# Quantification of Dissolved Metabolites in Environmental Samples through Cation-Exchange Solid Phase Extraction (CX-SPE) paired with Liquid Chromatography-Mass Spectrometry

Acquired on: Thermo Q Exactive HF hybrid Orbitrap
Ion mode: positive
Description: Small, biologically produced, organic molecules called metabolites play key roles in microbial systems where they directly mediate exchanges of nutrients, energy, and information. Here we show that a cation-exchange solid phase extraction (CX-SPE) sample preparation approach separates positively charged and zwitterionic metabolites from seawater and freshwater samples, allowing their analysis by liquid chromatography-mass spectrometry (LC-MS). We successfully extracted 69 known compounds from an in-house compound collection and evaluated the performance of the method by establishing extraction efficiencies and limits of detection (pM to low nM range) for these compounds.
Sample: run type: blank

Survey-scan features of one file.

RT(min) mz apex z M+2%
9.86 223.119 3.9e4 - -
9.86 143.093 3.8e4 - -
9.86 246.135 3.7e4 - -
9.86 132.077 3.6e4 - -
9.86 224.114 2.9e4 - -
9.86 244.119 2.7e4 - -
9.86 128.071 2.3e4 - -
9.86 133.062 2.3e4 - -
9.87 164.093 1.1e5 - -
9.87 170.093 1.0e5 - -
9.87 152.082 1.0e5 - -
9.87 172.108 9.7e4 - -
9.87 208.120 9.6e4 - -
9.87 141.077 9.2e4 - -
9.87 96.045 9.1e4 - -
9.87 217.120 9.1e4 - -
9.87 166.975 8.8e4 - -
9.87 100.051 8.7e4 - -
9.87 192.125 7.5e4 - -
9.87 182.129 7.5e4 - -
9.87 138.066 7.2e4 - -
9.87 207.124 7.2e4 - -
9.87 323.057 7.1e4 - -
9.87 125.091 6.5e4 - -
9.87 395.126 6.4e4 - -
9.87 206.104 6.3e4 - -
9.87 144.077 6.1e4 - -
9.87 197.104 6.1e4 - -
9.87 409.105 5.8e4 - -
9.87 191.093 5.8e4 - -
9.87 211.120 5.5e4 - -
9.87 173.140 5.2e4 - -
9.87 196.109 5.2e4 - -
9.87 234.135 5.2e4 - -
9.87 182.104 5.1e4 - -
9.87 161.082 5.0e4 - -
9.87 210.135 5.0e4 - -
9.87 183.088 4.9e4 - -
9.87 239.150 4.8e4 - -
9.87 185.104 4.7e4 - -
9.87 173.083 4.6e4 - -
9.87 180.088 4.4e4 - -
9.87 168.077 4.3e4 - -
9.87 235.131 4.2e4 - -
9.87 152.093 4.1e4 - -
9.87 182.093 4.1e4 - -
9.87 194.129 4.1e4 - -
9.87 150.066 4.0e4 - -
9.87 174.088 3.9e4 - -
9.87 162.113 3.8e4 - -
9.87 124.051 3.7e4 - -
9.87 198.135 3.7e4 - -
9.87 173.104 3.6e4 - -
9.87 201.135 3.5e4 - -
9.87 121.076 3.5e4 - -
9.87 225.135 3.5e4 - -
9.87 233.114 3.4e4 - -
9.87 243.135 3.4e4 - -
9.87 157.134 3.3e4 - -
9.87 76.076 3.2e4 - -
9.87 247.131 3.2e4 - -
9.87 135.067 3.2e4 - -
9.87 180.109 3.1e4 - -
9.87 245.114 3.0e4 - -
9.87 100.040 2.9e4 - -
9.87 170.104 2.8e4 - -
9.87 175.108 2.7e4 - -
9.87 171.077 2.6e4 - -
9.87 319.055 2.6e4 - -
9.87 153.066 2.5e4 - -
9.87 217.108 2.1e4 - -
9.89 194.104 9.1e4 - -
9.89 96.056 8.6e4 - -
9.89 105.045 8.4e4 - -
9.89 153.077 7.3e4 - -
9.89 112.062 5.5e4 - -
9.89 195.088 5.4e4 - -
9.89 107.061 5.1e4 - -
9.89 171.088 5.0e4 - -
9.89 238.130 4.8e4 - -
9.89 123.056 4.8e4 - -
9.89 120.056 4.1e4 - -
9.89 144.102 4.1e4 - -
9.89 85.040 3.8e4 - -
9.89 218.104 3.7e4 - -
9.89 200.140 3.6e4 - -
9.89 219.099 3.6e4 - -
9.89 98.061 3.5e4 - -
9.89 126.078 3.4e4 - -
9.89 84.045 2.9e4 - -
9.90 89.108 2.1e4 - -
9.92 170.118 1.8e4 - -
9.94 111.017 2.1e4 - -
9.95 106.053 4.7e4 - -
9.95 243.150 2.1e4 - -
9.95 227.175 1.6e4 - -
9.95 158.118 1.5e4 - -
9.97 284.161 2.8e4 - -
9.97 211.294 2.5e4 - -
9.97 176.140 2.1e4 - -
9.98 118.069 2.3e4 - -
9.98 73.066 1.7e4 - -
10.00 187.144 3.7e4 - -
10.00 368.601 2.9e4 - -
10.00 242.223 2.3e4 - -
10.00 579.688 2.0e4 - -
10.00 136.076 1.9e4 - -
10.00 123.081 1.5e4 - -
10.01 458.025 3.8e4 - -
10.01 432.238 2.2e4 - -
10.01 353.207 2.2e4 - -
10.01 209.154 2.1e4 - -
10.01 122.060 2.0e4 - -
10.01 275.104 1.7e4 - -
10.03 539.228 6.8e4 - -
10.03 464.993 3.5e4 - -
10.03 429.199 3.4e4 - -
10.03 133.064 2.7e4 - -
10.03 336.181 2.4e4 - -
10.03 160.133 2.0e4 - -
10.03 252.138 2.0e4 - -
10.03 397.974 1.7e4 - -
10.03 425.179 1.7e4 - -
10.03 181.098 1.7e4 - -
10.05 128.057 4.7e4 - -
10.05 314.018 4.0e4 - -
10.05 146.118 3.1e4 - -
10.05 445.384 3.0e4 - -
10.05 456.156 2.5e4 - -
10.05 237.076 2.2e4 - -
10.05 474.647 2.0e4 - -
10.05 561.083 1.9e4 - -
10.05 462.144 1.8e4 - -
10.05 317.171 1.8e4 - -
10.05 98.985 1.8e4 - -
10.05 525.106 1.7e4 - -
10.05 561.210 1.7e4 - -
10.05 722.510 1.7e4 - -
10.05 397.398 1.6e4 - -
10.06 352.047 3.4e4 - -
10.06 335.159 2.0e4 - -
10.06 210.113 1.9e4 - -
10.06 224.100 1.8e4 - -
10.06 86.097 1.7e4 - -
10.06 302.306 1.6e4 - -
10.08 93.035 2.1e4 - -
10.08 77.039 1.7e4 - -
10.08 515.989 1.6e4 - -
10.09 194.104 2.6e4 - -
10.11 137.082 7.2e4 - -
10.11 153.114 5.0e4 - -
10.11 123.067 4.9e4 - -
10.11 169.109 4.9e4 - -
10.11 144.113 4.3e4 - -
10.11 179.093 3.9e4 - -
10.11 188.093 1.5e4 - -
10.12 88.088 2.2e4 - -
10.12 197.104 2.0e4 - -
10.12 204.125 2.0e4 - -
10.12 182.129 1.9e4 - -
10.12 202.109 1.9e4 - -
10.12 216.124 1.8e4 - -
10.12 158.129 1.8e4 - -
10.14 114.103 1.0e5 - -
10.14 102.067 7.4e4 - -
10.14 154.098 6.8e4 - -
10.14 151.098 6.1e4 - -
10.14 168.113 5.7e4 - -
10.14 155.093 4.0e4 - -
10.14 208.120 3.3e4 - -
10.14 116.082 3.2e4 - -
10.14 156.113 3.1e4 - -
10.14 193.109 2.8e4 - -
10.14 178.109 2.7e4 - -
10.14 164.093 2.4e4 - -
10.14 86.072 1.8e4 - -
10.14 110.080 1.8e4 - -
10.14 154.134 1.7e4 - -
10.14 180.113 1.6e4 - -
10.14 313.997 1.5e4 - -
10.16 105.045 8.4e4 - -
10.16 120.066 8.4e4 - -
10.16 412.390 4.6e4 - -
10.16 177.114 2.8e4 - -
10.16 155.129 2.7e4 - -
10.16 102.055 2.7e4 - -
10.16 98.080 2.5e4 - -
10.16 207.124 2.3e4 - -
10.16 158.093 2.2e4 - -
10.16 587.249 2.2e4 - -
10.16 353.208 2.2e4 - -
10.16 98.061 2.1e4 - -
10.16 428.276 2.0e4 - -
10.16 172.109 2.0e4 - -
10.16 135.067 1.9e4 - -
10.16 218.103 1.9e4 - -
10.16 135.044 1.8e4 - -
10.16 227.139 1.7e4 - -
10.16 195.113 1.7e4 - -
10.16 380.174 1.6e4 - -
